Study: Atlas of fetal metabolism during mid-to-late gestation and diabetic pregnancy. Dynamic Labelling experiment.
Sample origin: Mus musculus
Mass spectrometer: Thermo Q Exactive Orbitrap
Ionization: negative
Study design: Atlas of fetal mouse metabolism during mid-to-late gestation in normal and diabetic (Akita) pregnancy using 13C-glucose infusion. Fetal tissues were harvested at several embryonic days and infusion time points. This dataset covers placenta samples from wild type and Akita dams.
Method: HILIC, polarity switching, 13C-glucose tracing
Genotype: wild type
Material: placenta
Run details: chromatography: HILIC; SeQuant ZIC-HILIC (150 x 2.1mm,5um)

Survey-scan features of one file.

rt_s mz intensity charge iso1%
1012 692.7173 1.0e4 - -
1012 493.8100 1.0e4 - -
1012 489.8519 9.2e3 - -
1012 238.9283 8.8e3 - -
1015 523.9382 3.1e4 - -
1015 448.8360 3.1e4 - -
1015 396.8513 2.0e4 - -
1015 426.9745 1.7e4 - -
1015 293.9191 1.6e4 - -
1015 158.9428 1.3e4 - -
1015 543.7890 9.0e3 - -
1019 382.8641 5.1e4 - -
1019 589.9099 2.9e4 - -
1019 434.8528 2.4e4 - -
1019 359.8902 1.6e4 - -
1019 311.1681 1.6e4 - -
1019 286.8898 1.3e4 - -
1019 477.8175 1.2e4 - -
1019 408.8592 1.0e4 - -
1022 417.9745 6.4e4 - -
1022 483.9460 4.1e4 - -
1022 240.9490 3.1e4 - -
1022 355.8772 2.7e4 - -
1022 361.0031 2.1e4 - -
1022 363.8662 2.0e4 - -
1022 209.0897 1.9e4 - -
1022 406.8803 1.8e4 - -
1022 202.9516 1.7e4 - -
1022 282.9106 1.5e4 - -
1022 383.8628 1.1e4 - -
1022 269.9281 9.5e3 - -
1022 438.8641 8.7e3 - -
1026 156.9071 9.1e4 1 20
1026 266.9286 4.6e4 - -
1026 160.9087 3.1e4 - -
1026 340.9082 1.8e4 - -
1026 280.9417 1.6e4 - -
1026 234.8849 9.9e3 - -
1026 391.8666 9.6e3 - -
1029 211.9519 1.8e4 - -
1029 588.7876 1.8e4 - -
1029 348.8818 1.1e4 - -
1033 300.9160 3.7e4 - -
1033 366.8873 1.4e4 - -
1033 132.9221 8.4e3 - -
1036 377.9819 8.2e4 - -
1036 208.9336 1.4e4 - -
1036 274.9368 1.1e4 - -
1036 118.9503 1.1e4 - -
1039 482.8232 4.5e4 - -
1039 343.8695 2.6e4 - -
1039 429.8371 1.1e4 - -
1043 522.8162 1.1e4 - -
1043 564.7703 1.1e4 - -
1043 255.0390 1.1e4 - -
1043 305.2149 9.2e3 - -
1046 312.0105 1.0e5 - -
1046 166.0473 1.1e4 - -
1046 352.0027 1.1e4 - -
1046 558.7651 8.4e3 - -
1050 437.8254 1.5e4 - -
1050 163.9624 8.6e3 - -
1050 131.0701 8.5e3 - -
1053 290.8877 1.7e4 - -
1053 107.0349 1.0e4 - -
1056 360.8870 2.3e4 - -
1056 460.8425 2.0e4 - -
1056 582.7827 1.6e4 - -
1060 351.8582 1.0e4 - -
1060 386.8464 8.7e3 - -
1063 426.8569 1.6e4 - -
1063 323.8734 1.3e4 - -
1063 420.8535 1.1e4 - -
1066 118.9407 9.8e3 - -
1070 342.8716 3.3e4 - -
1070 377.8588 2.7e4 - -
1070 260.9288 2.4e4 - -
1070 542.7899 2.1e4 - -
1070 442.8307 2.0e4 - -
1070 411.8315 1.0e4 - -
1074 321.0107 3.0e4 - -
1074 425.8518 1.2e4 - -
1074 121.0394 1.0e4 - -
1074 133.9904 9.8e3 - -
1077 194.9122 1.3e4 - -
1077 116.9308 1.2e4 - -
1077 172.9914 9.9e3 - -
1080 296.9075 1.4e4 3 64
1080 367.8534 8.4e3 - -
1084 385.8598 2.5e4 - -
1084 292.8909 1.3e4 - -
1084 156.8936 1.3e4 - -
1087 325.8933 1.8e4 - -
1087 160.8914 1.6e4 - -
1087 158.8919 9.1e3 - -
1087 558.7649 8.6e3 - -
1090 240.8700 5.2e4 - -
1090 234.8713 3.0e4 - -
1090 350.8596 2.3e4 - -
1090 358.8797 1.2e4 - -
1090 125.0595 9.0e3 - -
1094 238.8692 3.5e4 - -
1094 242.8721 2.1e4 - -
1094 116.9228 1.7e4 - -
1094 194.8955 1.3e4 - -
1094 492.7923 1.3e4 - -
1094 97.0282 8.8e3 - -
1097 192.9104 9.8e4 - -
1097 118.9255 6.2e4 - -
1097 337.8664 2.7e4 - -
1097 105.9346 1.6e4 - -
1097 94.9822 1.4e4 - -
1097 319.8982 1.2e4 - -
1097 564.7713 8.9e3 - -
1097 164.8942 8.5e3 - -
1100 117.9273 2.8e5 1 7
1100 273.8826 5.2e4 - -
1100 236.8695 2.2e4 - -
1100 177.9019 1.5e4 - -
1100 159.8927 1.3e4 - -
1100 224.0821 1.2e4 - -
1100 340.8674 8.7e3 - -
1100 496.8044 8.7e3 - -
1104 272.8827 2.6e5 - -
1104 520.8076 2.7e4 - -
1104 274.8801 2.2e4 - -
1104 244.8741 2.1e4 - -
1104 162.8922 2.1e4 - -
1104 138.9092 1.5e4 - -
1104 432.8260 1.2e4 - -
1104 675.9001 1.1e4 - -
1104 221.1174 9.4e3 - -
1104 125.0231 9.4e3 - -
1104 326.8798 9.2e3 - -
1104 536.7827 8.7e3 - -
1107 239.8705 2.2e4 - -
1107 310.8848 1.7e4 - -
1107 255.0391 9.1e3 - -
1107 480.8325 8.9e3 - -
1110 114.9327 1.2e5 - -
1110 196.9024 8.2e4 - -
1110 416.8522 4.1e4 - -
1110 237.8703 3.8e4 - -
1110 476.8178 3.8e4 - -
1110 176.8942 3.3e4 - -
1110 392.8335 2.9e4 - -
1110 178.9018 2.9e4 - -
1110 378.8563 1.4e4 - -
1110 139.9742 9.0e3 - -
1110 372.8920 8.3e3 - -
1114 376.8594 1.4e5 - -
1114 216.9337 2.4e4 - -
1114 116.9229 1.7e4 - -
1114 295.9107 1.4e4 - -
1114 596.7633 8.7e3 - -
1114 406.8799 8.5e3 - -
1114 436.8680 8.3e3 - -
1117 276.9004 7.4e4 - -
1117 200.9563 4.5e4 - -
1117 522.8162 1.1e4 - -
1120 156.9198 1.5e4 - -
1120 400.8403 1.3e4 - -
1120 107.0238 9.6e3 - -
1124 277.8998 8.9e3 - -
1127 108.0204 1.2e4 - -
1127 333.8953 9.2e3 - -
1127 279.9059 8.8e3 - -
1130 116.0704 9.5e3 - -
1134 262.1443 1.0e4 - -
1137 172.0967 9.1e3 - -
1137 124.0061 8.9e3 - -
1137 234.9207 8.6e3 - -
1140 358.8794 9.5e3 - -
1140 570.8112 8.4e3 - -
1144 94.9824 1.3e4 - -
1144 366.8507 1.2e4 - -
1144 131.0701 8.9e3 - -
1147 394.8589 1.2e4 - -
1147 125.0595 9.4e3 - -
1147 518.8176 8.5e3 - -
1150 303.9112 1.4e4 - -
1150 256.9230 8.7e3 - -
1150 221.1175 8.5e3 - -
1154 510.8747 8.8e3 - -
1154 141.0544 8.7e3 - -
1157 208.9336 1.3e4 - -
1157 172.9914 8.3e3 - -
1160 434.8629 1.1e4 - -
1160 259.9200 8.5e3 - -
1160 274.8916 8.4e3 - -
1164 166.0473 1.0e4 - -
1164 380.8738 8.7e3 - -
1167 356.8649 1.3e4 - -
1167 133.9904 9.0e3 - -
1167 146.9861 9.0e3 - -
1167 163.1116 8.9e3 - -
1170 358.8474 1.5e4 - -
1170 604.7635 1.1e4 - -
1174 458.8063 1.3e4 - -
1174 340.8675 1.1e4 - -
1174 182.9302 9.8e3 - -
1180 123.0074 8.7e3 - -
1184 134.8933 3.3e4 - -
1184 454.8368 1.7e4 - -
1184 153.0908 9.1e3 - -
1187 316.8924 6.9e4 - -
1187 256.9152 3.1e4 - -
1190 136.8903 1.0e4 - -
1194 279.9060 9.8e3 - -
1194 480.8325 8.8e3 - -
1197 380.8738 1.1e4 - -
1197 592.7925 8.9e3 - -
1204 108.0202 1.1e4 - -
1204 116.0785 9.7e3 - -
1204 94.0285 8.5e3 - -
1207 292.8744 1.3e4 - -
1207 141.0544 9.8e3 - -
1207 297.2429 9.0e3 - -
1207 253.0858 8.4e3 - -
1210 264.1599 9.1e3 - -
1210 97.0282 8.7e3 - -
1213 432.8544 1.4e4 - -
1213 484.8782 1.0e4 - -
1217 414.8441 8.2e4 - -
1217 397.8370 1.7e4 - -
1217 338.8634 1.5e4 - -
1217 94.9824 1.1e4 - -
1217 458.8068 1.0e4 - -
1217 250.9182 9.2e3 - -
1217 292.8908 8.6e3 - -
1220 334.8845 9.8e3 - -
1220 311.9132 9.8e3 - -
1223 630.7769 2.3e4 - -
1226 569.9359 1.7e4 - -
1226 108.0441 9.0e3 - -
1226 141.0015 8.6e3 - -
1226 125.0231 8.4e3 - -
1230 118.0077 9.8e4 - -
1230 436.8257 5.7e4 - -
1230 652.7588 1.5e4 - -
1230 434.8627 8.7e3 - -
1230 322.8928 8.4e3 - -
1233 116.9323 1.1e4 - -
1236 272.9291 1.6e4 - -
1236 332.8669 9.2e3 - -
1236 568.8364 8.3e3 - -
1240 354.8775 1.3e5 - -
1240 234.9563 2.0e4 - -
1240 582.7818 9.9e3 - -
1240 103.0024 8.7e3 - -
1243 514.8162 1.6e4 - -
1243 343.8957 9.5e3 - -
1243 426.8569 9.0e3 - -
1246 176.9406 9.8e4 - -
1246 130.0497 1.0e4 - -
1246 343.8700 1.0e4 - -
1246 448.8366 1.0e4 - -
1246 115.9194 9.4e3 - -
1249 234.9440 7.9e4 - -
1249 347.8578 1.3e4 - -
1249 116.0785 9.6e3 - -
1249 340.9082 9.6e3 - -
1249 145.9822 8.6e3 - -
1253 336.8671 1.5e5 - -
1253 294.9109 1.3e5 - -
1253 496.8051 1.3e4 - -
1256 354.8899 1.5e4 - -
1256 358.8912 1.1e4 - -
1256 274.9370 1.1e4 - -
1256 182.9303 8.4e3 - -
1259 255.9179 4.1e4 1 26
1259 172.0967 9.3e3 - -
1259 293.8981 8.5e3 - -
1262 105.9346 1.0e4 - -
1262 518.8171 9.2e3 - -
1269 474.8230 1.3e4 - -
1269 163.1117 8.5e3 - -
1272 568.8367 9.7e3 - -
1272 114.9568 8.4e3 - -
1275 574.7815 1.5e4 - -
1275 147.0287 1.2e4 - -
1275 252.9513 1.1e4 - -
1275 449.8696 1.1e4 - -
1275 152.0010 9.9e3 - -
1279 492.8338 3.3e4 1 24
1279 270.8929 2.9e4 - -
1279 276.9257 2.5e4 - -
1282 315.8845 5.4e4 - -
1282 232.9485 5.3e4 - -
1282 566.8392 4.2e4 - -
1282 354.9025 2.7e4 - -
1282 370.8510 2.4e4 - -
1282 412.8614 1.2e4 - -
1282 322.8926 9.0e3 - -
1285 526.8467 2.8e4 - -
1285 111.0074 2.8e4 - -
1285 662.8274 1.4e4 - -
1285 386.1812 9.9e3 - -
1285 215.0552 9.7e3 - -
1285 259.9201 9.1e3 - -
1289 232.9362 1.6e5 - -
1289 191.0186 1.2e5 1 9
1289 332.8958 5.7e4 - -
1289 251.9465 5.1e4 - -
1289 214.9257 2.9e4 - -
1289 352.8408 2.0e4 - -
1289 162.9562 1.9e4 - -
1289 276.9431 1.6e4 - -
1289 458.8508 1.0e4 - -
1289 120.9881 1.0e4 - -
1289 411.0888 9.5e3 - -
1292 154.9709 1.0e5 - -
1292 292.9158 7.1e4 - -
1292 310.9137 6.1e4 - -
1292 448.8699 5.3e4 - -
1292 316.8818 3.6e4 - -
1292 330.8588 2.9e4 - -
1292 430.8590 2.6e4 - -
1292 552.7999 2.6e4 - -
1292 484.8783 2.3e4 - -
1292 214.9380 1.5e4 - -
1292 366.8501 1.4e4 - -
1292 174.9658 1.2e4 - -
1292 570.8098 1.2e4 - -
1292 492.8603 1.2e4 - -
1292 198.9485 1.2e4 - -
1292 567.8390 1.1e4 - -
1292 133.0129 1.1e4 - -
1295 370.8925 4.6e4 - -
1295 488.8622 3.8e4 - -
1295 296.8744 3.5e4 - -
1295 332.9081 2.9e4 - -
1295 210.9252 1.2e4 - -
1295 274.9177 1.1e4 - -
1295 592.7929 1.0e4 - -
1295 227.0917 8.8e3 - -
1295 146.0347 8.4e3 - -
1299 470.8518 2.3e4 - -
1299 644.8166 1.5e4 - -
1299 274.8914 1.3e4 - -
1299 192.9147 1.1e4 - -
1302 352.8823 3.4e4 - -
1302 548.8288 1.3e4 - -
1302 314.9099 8.5e3 - -
1305 254.9307 4.3e4 - -
1305 233.9358 1.8e4 - -
1305 366.0464 1.5e4 - -
1305 117.0544 1.1e4 - -
1305 585.9392 1.0e4 - -
1305 333.8953 9.7e3 - -
1309 122.0345 2.8e4 - -
1309 155.9581 2.8e4 - -
1309 181.0607 9.8e3 - -
1312 220.9477 1.5e4 - -
1312 312.9028 1.0e4 - -
1312 224.9150 9.6e3 - -
1312 250.9182 8.6e3 - -
1315 436.8386 1.1e4 - -
1315 256.9228 1.0e4 - -
1322 195.9508 1.1e4 - -
1322 325.8931 9.1e3 - -
1322 367.8534 8.9e3 - -
1322 458.8064 8.5e3 - -
1325 172.9815 9.6e3 - -
1325 196.9479 9.6e3 - -
1325 542.7902 9.2e3 - -
1328 314.8971 1.4e4 - -
1328 116.0785 8.8e3 - -
1332 347.8578 1.0e4 - -
1332 131.0700 9.3e3 - -
1332 306.9210 9.1e3 - -
1335 392.8749 2.8e4 - -
1338 194.9512 2.1e5 - -
1338 388.0288 1.7e4 - -
1338 386.8465 1.3e4 - -
1338 400.8667 1.3e4 - -
1338 272.9415 1.3e4 - -
1341 294.9228 2.3e4 - -
1341 414.8568 2.2e4 - -
1341 469.9766 1.8e4 - -
1341 96.9960 1.2e4 - -
1345 136.9475 2.2e4 - -
1345 288.0698 2.2e4 - -
1345 458.8503 9.3e3 - -
1345 92.0332 9.0e3 - -
1345 97.0281 8.4e3 - -
1348 134.9842 5.2e4 - -
1348 212.9743 1.3e4 - -
1348 197.0921 1.0e4 - -
1351 120.9710 2.3e5 - -
1351 592.7925 1.1e4 - -
1351 144.0653 9.0e3 - -
1355 252.9439 3.8e4 - -
1355 194.9636 3.7e4 - -
1355 173.9687 1.6e4 - -
1355 334.8844 1.3e4 - -
1355 332.8668 8.9e3 - -
1358 172.9691 2.9e5 - -
1358 447.9950 3.3e4 - -
1358 410.8849 2.7e4 - -
